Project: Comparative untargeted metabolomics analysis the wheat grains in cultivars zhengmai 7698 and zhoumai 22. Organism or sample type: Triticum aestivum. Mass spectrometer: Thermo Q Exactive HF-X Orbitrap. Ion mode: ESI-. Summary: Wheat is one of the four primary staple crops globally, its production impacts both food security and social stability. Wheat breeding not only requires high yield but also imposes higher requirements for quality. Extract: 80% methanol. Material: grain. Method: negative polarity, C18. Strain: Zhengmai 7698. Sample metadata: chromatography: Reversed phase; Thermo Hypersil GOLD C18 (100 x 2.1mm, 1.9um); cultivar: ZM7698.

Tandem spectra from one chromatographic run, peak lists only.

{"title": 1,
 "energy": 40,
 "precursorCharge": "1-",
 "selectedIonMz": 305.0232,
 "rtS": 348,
 "peak_list": {"123.0803": 1,"133.0647": 2,"140.9949": 1,"149.0964": 100,"149.1250": 1,"154.9921": 3,"161.0012": 2,"174.9553": 1,"178.9926": 1,"181.0076": 3,"193.0870": 1,"201.0145": 2,"216.9901": 2,"220.9837": 2,"221.0219": 1,"237.1132": 33,"244.9809": 2,"256.9817": 1,"264.9863": 2,"305.0202": 2}}

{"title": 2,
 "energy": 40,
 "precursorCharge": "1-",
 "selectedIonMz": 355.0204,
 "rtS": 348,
 "peak_list": {"92.9954": 15,"108.0204": 24,"123.0455": 24,"124.0167": 14,"129.0368": 38,"139.0407": 17,"140.9952": 24,"178.9948": 13,"183.0089": 13,"190.9919": 92,"204.9887": 25,"210.9986": 100,"217.7736": 32,"218.9897": 15,"226.9965": 15,"231.0056": 84,"251.0144": 45,"266.9914": 23,"270.9852": 13,"271.0219": 16,"274.9983": 20,"294.9866": 14,"295.0089": 15,"311.0603": 17,"312.0692": 15,"315.0125": 17,"335.0130": 17,"355.0242": 60}}

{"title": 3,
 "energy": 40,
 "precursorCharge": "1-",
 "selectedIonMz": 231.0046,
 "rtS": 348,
 "peak_list": {"68.9952": 4,"92.9947": 10,"94.9928": 5,"104.9945": 7,"116.9947": 65,"130.9918": 7,"132.9914": 4,"140.9948": 25,"142.9917": 18,"144.9897": 10,"147.0054": 11,"154.9918": 13,"160.9871": 5,"161.0039": 6,"162.9986": 20,"164.9959": 8,"166.9942": 11,"167.0137": 4,"170.9893": 21,"171.0077": 13,"171.1020": 11,"181.0103": 5,"182.9871": 91,"190.9925": 100,"202.9932": 20,"210.9838": 44,"211.0020": 68,"217.1463": 9}}

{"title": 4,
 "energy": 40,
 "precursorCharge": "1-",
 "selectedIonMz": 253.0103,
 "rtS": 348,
 "peak_list": {"92.9946": 7,"96.9588": 13,"116.9946": 37,"118.9937": 8,"128.9949": 8,"144.9912": 6,"147.0807": 14,"149.0010": 10,"154.9922": 6,"164.0854": 6,"164.9980": 16,"165.0911": 17,"166.9919": 38,"169.0076": 24,"182.9890": 6,"185.0041": 17,"189.0169": 8,"191.1075": 18,"192.9936": 11,"193.0112": 5,"193.0848": 6,"204.9921": 41,"205.0101": 10,"209.1179": 20,"212.9971": 29,"213.0183": 7,"216.1168": 13,"232.9829": 100}}

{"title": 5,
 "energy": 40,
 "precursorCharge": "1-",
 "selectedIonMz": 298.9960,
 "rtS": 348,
 "peak_list": {"92.9946": 17,"116.9946": 27,"128.9951": 15,"147.0076": 11,"151.0188": 11,"166.9943": 24,"168.9933": 14,"170.9890": 12,"175.0024": 13,"182.9893": 18,"190.9925": 40,"194.9893": 26,"195.0089": 15,"202.9949": 22,"211.0022": 20,"214.9931": 31,"218.9870": 32,"230.9902": 19,"231.0098": 12,"232.9838": 14,"238.9938": 50,"239.1319": 11,"250.9928": 21,"259.0054": 26,"278.9913": 33,"279.0190": 21,"284.0733": 15,"299.0005": 100}}

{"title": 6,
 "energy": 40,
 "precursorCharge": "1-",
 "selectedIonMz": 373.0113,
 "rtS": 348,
 "peak_list": {"57.0335": 4,"110.9748": 3,"112.9849": 3,"128.9960": 3,"137.0963": 3,"147.0447": 3,"149.0963": 100,"178.9931": 4,"197.0025": 3,"200.9966": 5,"205.0098": 3,"214.9506": 4,"214.9919": 3,"216.9910": 3,"228.9892": 17,"237.1133": 21,"245.1773": 3,"248.9962": 11,"264.9897": 3,"269.0053": 7,"289.0118": 3,"292.9874": 4,"305.1007": 46,"329.1388": 7,"329.2711": 3,"332.9930": 4,"353.0018": 5,"373.0114": 19}}

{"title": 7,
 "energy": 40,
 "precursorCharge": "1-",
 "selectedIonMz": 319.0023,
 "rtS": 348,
 "peak_list": {"92.9958": 11,"108.9896": 14,"116.9948": 30,"128.9950": 27,"154.9942": 12,"155.0117": 13,"157.0882": 12,"164.9964": 13,"166.9920": 61,"175.0193": 11,"182.9894": 13,"186.9993": 27,"190.9948": 11,"194.9872": 70,"202.9931": 22,"204.9919": 12,"211.0034": 11,"214.9934": 100,"216.0103": 26,"230.9907": 20,"232.9874": 16,"234.9998": 48,"238.9943": 17,"250.9976": 21,"255.0102": 15,"259.0041": 14,"278.9931": 24,"298.9980": 23}}

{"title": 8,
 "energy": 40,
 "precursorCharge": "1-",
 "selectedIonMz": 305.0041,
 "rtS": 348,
 "peak_list": {"123.0804": 1,"133.0648": 2,"140.9948": 1,"149.0963": 100,"154.9919": 3,"161.0014": 2,"178.9924": 1,"181.0075": 2,"193.0863": 2,"201.0142": 2,"216.9885": 2,"220.9835": 2,"237.1131": 32,"244.9804": 2,"264.9861": 2}}

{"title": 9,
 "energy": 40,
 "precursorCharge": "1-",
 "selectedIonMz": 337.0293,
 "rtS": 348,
 "peak_list": {"116.9947": 37,"149.0979": 15,"152.9952": 20,"154.9938": 15,"166.9921": 48,"173.0015": 59,"180.9921": 12,"182.9892": 12,"187.0009": 15,"188.9991": 14,"193.0076": 54,"204.9892": 44,"213.0149": 52,"228.9890": 22,"232.9836": 100,"233.0243": 18,"240.9889": 17,"248.9994": 15,"249.0253": 25,"252.9900": 52,"256.9875": 21,"268.9891": 21,"273.0002": 13,"276.9948": 16,"293.0475": 18,"297.0004": 12,"300.9821": 11,"316.9931": 25}}

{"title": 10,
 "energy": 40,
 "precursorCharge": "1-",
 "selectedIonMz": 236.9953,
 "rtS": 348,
 "peak_list": {"123.0805": 2,"133.0649": 3,"142.9919": 1,"149.0964": 100,"149.1253": 1,"170.9873": 1,"193.0863": 2,"216.9892": 6,"217.1998": 1,"236.9988": 5}}

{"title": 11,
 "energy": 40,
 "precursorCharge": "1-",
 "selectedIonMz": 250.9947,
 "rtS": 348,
 "peak_list": {"116.9947": 43,"135.0068": 7,"140.9948": 19,"144.9899": 11,"147.0052": 9,"154.9941": 12,"160.9869": 6,"163.0017": 10,"164.0858": 7,"164.9953": 10,"166.9944": 13,"171.0077": 9,"182.9895": 45,"183.0080": 16,"187.0009": 9,"190.9925": 73,"191.0117": 9,"202.9929": 43,"203.0133": 7,"207.1022": 16,"210.9834": 26,"211.0020": 66,"211.0193": 9,"214.9484": 23,"223.0011": 12,"230.9907": 50,"231.0091": 59,"250.9981": 100}}

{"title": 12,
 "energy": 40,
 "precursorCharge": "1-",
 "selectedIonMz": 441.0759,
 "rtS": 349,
 "peak_list": {"63.0819": 2,"94.9943": 3,"112.9854": 4,"146.9613": 3,"149.0963": 100,"174.9572": 2,"175.0777": 2,"175.1140": 3,"185.0028": 5,"188.9995": 2,"202.9942": 3,"205.0110": 3,"206.9904": 2,"209.0790": 17,"217.0123": 2,"219.1037": 3,"228.9918": 5,"233.0066": 7,"237.1132": 22,"268.9850": 3,"273.0199": 3,"300.9955": 13,"305.1005": 47,"316.9886": 4,"336.9944": 3,"373.2626": 3,"380.9900": 3,"421.0015": 2}}

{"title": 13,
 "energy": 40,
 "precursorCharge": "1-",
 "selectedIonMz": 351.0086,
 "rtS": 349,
 "peak_list": {"101.0596": 17,"108.9908": 13,"116.9961": 10,"128.9950": 17,"140.9950": 35,"154.9924": 16,"156.9917": 11,"170.9890": 11,"176.9959": 16,"178.9921": 83,"194.9888": 10,"197.0029": 16,"198.9989": 44,"206.9871": 88,"214.9954": 15,"216.9878": 17,"219.0077": 11,"220.9866": 15,"226.9933": 100,"239.1322": 11,"242.9905": 11,"244.9875": 12,"247.0000": 98,"267.0094": 40,"287.0144": 23,"290.9936": 17,"310.9942": 17,"330.9946": 20}}

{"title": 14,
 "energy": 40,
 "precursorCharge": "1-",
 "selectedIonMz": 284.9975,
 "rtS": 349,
 "peak_list": {"92.9946": 12,"116.9965": 11,"128.9951": 22,"136.9849": 16,"140.9947": 16,"146.9867": 13,"154.9919": 21,"161.0036": 20,"166.9942": 12,"168.9929": 13,"176.9985": 17,"178.9919": 66,"180.9927": 13,"181.0105": 19,"194.9874": 19,"197.0052": 17,"204.9911": 13,"215.2255": 23,"216.9891": 95,"220.9835": 12,"224.9970": 29,"244.9881": 100,"245.0162": 15,"256.9841": 21,"264.9954": 84,"265.0216": 10,"266.9948": 10,"285.0012": 74}}

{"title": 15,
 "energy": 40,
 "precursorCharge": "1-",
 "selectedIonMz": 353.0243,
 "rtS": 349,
 "peak_list": {"92.9946": 38,"116.9961": 27,"128.9956": 50,"132.9910": 25,"135.0066": 27,"140.9950": 43,"152.9973": 36,"155.0133": 27,"161.0016": 44,"178.9943": 40,"182.9888": 28,"188.9984": 78,"204.9923": 31,"209.0029": 56,"216.2064": 55,"216.9892": 44,"224.9986": 28,"228.9867": 54,"229.0119": 54,"248.9966": 49,"264.9934": 46,"266.9908": 27,"292.9897": 36,"312.9962": 33,"332.9896": 33,"333.0187": 34,"338.0833": 36,"353.0260": 100}}

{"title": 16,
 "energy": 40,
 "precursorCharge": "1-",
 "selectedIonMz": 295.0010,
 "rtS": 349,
 "peak_list": {"116.9947": 12,"140.9946": 21,"149.0961": 100,"158.9795": 10,"166.9944": 10,"171.0056": 15,"178.9922": 48,"187.0014": 10,"190.9939": 14,"191.0141": 13,"199.0010": 10,"206.9896": 43,"211.0011": 12,"211.0208": 12,"214.9957": 12,"226.9924": 29,"228.9886": 16,"230.9861": 11,"234.9848": 37,"235.0048": 10,"237.1131": 22,"247.0025": 10,"254.9914": 40,"255.0157": 10,"266.9857": 16,"274.9984": 31,"275.0229": 10,"295.0037": 89}}

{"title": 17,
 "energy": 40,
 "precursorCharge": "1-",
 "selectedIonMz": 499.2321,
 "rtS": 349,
 "peak_list": {"57.0334": 32,"80.0793": 4,"109.0658": 7,"112.9854": 5,"123.0818": 10,"125.0976": 4,"135.0817": 3,"149.0962": 94,"151.1138": 11,"178.0392": 4,"195.1384": 43,"209.0049": 5,"209.0815": 4,"214.9929": 4,"216.1494": 26,"216.1751": 6,"237.1170": 11,"238.9959": 5,"239.1289": 67,"290.9890": 6,"293.1287": 5,"300.9769": 7,"310.9964": 5,"499.2299": 100}}

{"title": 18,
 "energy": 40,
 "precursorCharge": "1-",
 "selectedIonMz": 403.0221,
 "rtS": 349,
 "peak_list": {"59.0131": 41,"73.0289": 48,"92.9952": 49,"128.9970": 35,"132.9912": 36,"140.9975": 41,"146.9887": 49,"170.9888": 36,"178.9938": 40,"187.0006": 37,"190.9953": 100,"194.9888": 41,"205.0109": 36,"207.0083": 43,"209.0821": 79,"211.0019": 76,"215.1309": 68,"218.9897": 74,"228.9928": 56,"238.9970": 97,"254.9896": 40,"259.0037": 64,"274.9969": 40,"279.0108": 49,"300.9917": 36,"314.9939": 35,"362.9888": 36,"383.0055": 56}}

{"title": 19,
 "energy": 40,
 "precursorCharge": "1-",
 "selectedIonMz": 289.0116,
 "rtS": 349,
 "peak_list": {"92.9946": 43,"114.9990": 40,"116.9947": 46,"128.9963": 19,"135.0052": 64,"137.0027": 17,"152.9958": 23,"154.9922": 32,"155.0116": 80,"164.9965": 45,"173.0013": 26,"178.9941": 15,"180.9922": 22,"182.9866": 25,"185.0032": 33,"200.9970": 40,"202.9951": 18,"204.9913": 44,"205.0110": 27,"218.9869": 18,"220.9858": 16,"221.0048": 35,"225.0182": 18,"228.9895": 100,"240.9888": 67,"249.0000": 65,"268.9873": 61,"269.0133": 49}}

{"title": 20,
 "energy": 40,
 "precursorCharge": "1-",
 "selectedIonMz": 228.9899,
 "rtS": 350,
 "peak_list": {"68.9946": 3,"92.9946": 52,"94.9938": 2,"112.9853": 2,"116.9946": 4,"123.0050": 1,"130.9921": 4,"132.9908": 3,"140.9948": 17,"142.9917": 40,"152.9955": 3,"159.0078": 4,"160.9867": 3,"161.0012": 20,"164.9982": 2,"168.9917": 7,"169.0108": 3,"178.9922": 6,"180.9911": 19,"181.0097": 11,"182.9900": 1,"185.1174": 4,"188.9967": 30,"189.0168": 3,"200.9987": 2,"208.9855": 11,"209.0052": 30,"228.9924": 100}}

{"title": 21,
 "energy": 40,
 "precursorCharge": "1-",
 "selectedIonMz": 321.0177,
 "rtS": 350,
 "peak_list": {"92.9945": 37,"102.9991": 31,"120.9910": 15,"128.9951": 33,"143.0116": 20,"147.0053": 20,"156.9916": 14,"166.9932": 24,"167.0135": 23,"169.0097": 20,"176.9964": 31,"194.9894": 18,"197.0027": 46,"204.9919": 20,"212.9968": 18,"216.9919": 61,"217.0115": 24,"232.9870": 20,"233.0094": 17,"236.9951": 29,"240.9902": 25,"252.9936": 40,"253.1118": 18,"254.9898": 16,"261.0011": 27,"280.9889": 33,"300.9952": 48,"321.0218": 100}}

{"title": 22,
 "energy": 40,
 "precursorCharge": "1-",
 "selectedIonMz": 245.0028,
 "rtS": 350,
 "peak_list": {"68.9945": 4,"92.9953": 3,"116.9958": 3,"118.9928": 5,"128.9949": 17,"140.9963": 3,"146.9882": 3,"149.0031": 4,"154.9916": 7,"156.9899": 14,"161.0015": 5,"164.9975": 4,"166.9938": 4,"176.9964": 22,"178.9920": 33,"180.9889": 49,"184.9866": 10,"185.0037": 10,"194.9881": 5,"197.0027": 11,"204.9587": 3,"204.9895": 100,"205.0098": 19,"215.7855": 9,"216.9893": 35,"224.9959": 57,"225.0152": 11,"245.0066": 67}}

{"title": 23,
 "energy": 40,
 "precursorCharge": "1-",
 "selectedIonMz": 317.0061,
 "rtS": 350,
 "peak_list": {"112.9846": 100,"116.9949": 7,"128.9969": 4,"140.9974": 4,"144.9916": 4,"152.9973": 4,"164.9983": 6,"166.9920": 5,"169.0102": 4,"173.0040": 6,"180.9747": 13,"185.0044": 3,"190.9922": 5,"192.9928": 4,"193.0108": 6,"204.9919": 4,"212.9995": 5,"213.0171": 5,"217.0528": 5,"228.9890": 13,"232.9865": 6,"233.0065": 4,"237.0013": 4,"248.9977": 5,"256.9883": 12,"268.9888": 4,"276.9957": 11,"296.9991": 10}}

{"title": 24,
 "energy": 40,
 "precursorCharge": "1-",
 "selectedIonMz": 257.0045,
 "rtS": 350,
 "peak_list": {"92.9947": 16,"104.9947": 8,"120.9911": 6,"132.9897": 7,"140.9950": 20,"142.9916": 19,"152.9975": 15,"161.0013": 11,"166.9919": 8,"168.9920": 10,"170.9869": 30,"173.0042": 10,"176.9977": 7,"180.9913": 8,"188.9966": 28,"190.9926": 17,"192.9912": 43,"193.0107": 9,"196.9865": 10,"197.0020": 11,"208.9854": 8,"209.0055": 20,"214.7591": 18,"216.9895": 100,"228.9888": 20,"236.9980": 54,"243.0582": 6,"257.0078": 80}}

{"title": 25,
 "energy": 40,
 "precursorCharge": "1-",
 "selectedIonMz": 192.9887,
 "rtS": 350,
 "peak_list": {"68.9952": 1,"92.9956": 1,"104.9945": 1,"116.9947": 2,"125.0976": 1,"128.9962": 1,"130.9929": 1,"132.9897": 6,"134.0363": 9,"137.0251": 1,"142.9931": 1,"144.9898": 4,"145.0106": 1,"149.0601": 2,"149.0964": 7,"152.9955": 10,"153.0146": 1,"164.9983": 2,"172.9699": 1,"172.9866": 4,"173.0040": 12,"178.0266": 5,"192.9892": 100}}

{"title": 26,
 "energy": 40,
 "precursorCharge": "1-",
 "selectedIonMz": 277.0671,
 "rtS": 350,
 "peak_list": {"116.9947": 1,"140.9949": 3,"141.0912": 10,"161.0010": 2,"163.0007": 1,"168.9922": 2,"181.0839": 7,"183.0997": 2,"188.9969": 4,"190.9921": 2,"192.9890": 27,"209.0037": 2,"209.0480": 3,"209.0577": 4,"209.0792": 100,"212.9954": 4,"216.9899": 9,"225.0741": 2,"228.9886": 5,"234.0430": 1,"236.9971": 4,"256.9881": 6,"257.0136": 3,"262.0384": 1,"277.0708": 6}}

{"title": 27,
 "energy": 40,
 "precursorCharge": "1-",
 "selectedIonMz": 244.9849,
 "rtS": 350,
 "peak_list": {"68.9952": 3,"92.9954": 3,"116.9960": 4,"118.9943": 4,"128.9949": 16,"132.9913": 3,"140.9946": 5,"146.9879": 3,"149.0012": 5,"154.9917": 7,"156.9900": 14,"161.0014": 5,"164.9977": 5,"166.9942": 3,"175.0018": 3,"176.9964": 23,"178.9921": 30,"180.9889": 44,"184.9869": 10,"185.0042": 12,"194.9868": 7,"197.0051": 12,"204.9588": 3,"204.9895": 100,"205.0098": 19,"216.9892": 33,"224.9961": 59,"244.9864": 47}}

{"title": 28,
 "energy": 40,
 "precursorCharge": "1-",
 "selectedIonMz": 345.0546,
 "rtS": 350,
 "peak_list": {"112.9846": 6,"128.9956": 3,"130.9921": 3,"134.0365": 4,"141.0906": 6,"171.1026": 4,"173.0022": 4,"181.0840": 6,"190.9930": 5,"192.9898": 4,"193.0497": 7,"200.9969": 6,"209.0791": 100,"211.1344": 4,"214.7695": 10,"216.9910": 3,"218.9870": 5,"221.0029": 7,"228.9877": 5,"229.1439": 4,"241.0124": 4,"256.9815": 7,"264.9921": 3,"276.9889": 5,"277.0670": 40,"284.9805": 5,"304.9884": 7,"324.9945": 8}}

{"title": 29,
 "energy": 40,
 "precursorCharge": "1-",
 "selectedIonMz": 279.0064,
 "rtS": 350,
 "peak_list": {"92.9956": 8,"94.9937": 25,"96.9590": 33,"116.9947": 19,"130.9938": 10,"132.9914": 7,"140.9969": 12,"142.9943": 9,"152.9954": 12,"166.9942": 15,"171.0079": 9,"180.9930": 8,"182.9892": 11,"190.9924": 68,"192.9919": 13,"194.9900": 9,"199.0005": 14,"202.9926": 13,"211.0018": 33,"211.0871": 9,"214.9931": 12,"218.9870": 67,"219.0086": 13,"230.9900": 13,"231.0105": 17,"238.9938": 100,"250.9973": 9,"259.0017": 65}}

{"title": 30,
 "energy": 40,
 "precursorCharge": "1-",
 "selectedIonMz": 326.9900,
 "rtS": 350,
 "peak_list": {"92.9956": 28,"102.9479": 50,"116.9957": 19,"128.9972": 20,"132.9911": 23,"146.9380": 66,"152.9956": 42,"154.9937": 22,"178.9944": 37,"183.0079": 21,"190.9282": 37,"190.9926": 63,"194.9893": 27,"199.0021": 21,"203.0145": 27,"216.9491": 53,"218.9866": 84,"226.9962": 21,"238.9925": 60,"240.9889": 34,"242.9856": 100,"246.9850": 37,"259.0014": 34,"262.9962": 21,"266.9917": 58,"278.9906": 40,"286.9994": 71,"306.9884": 84}}
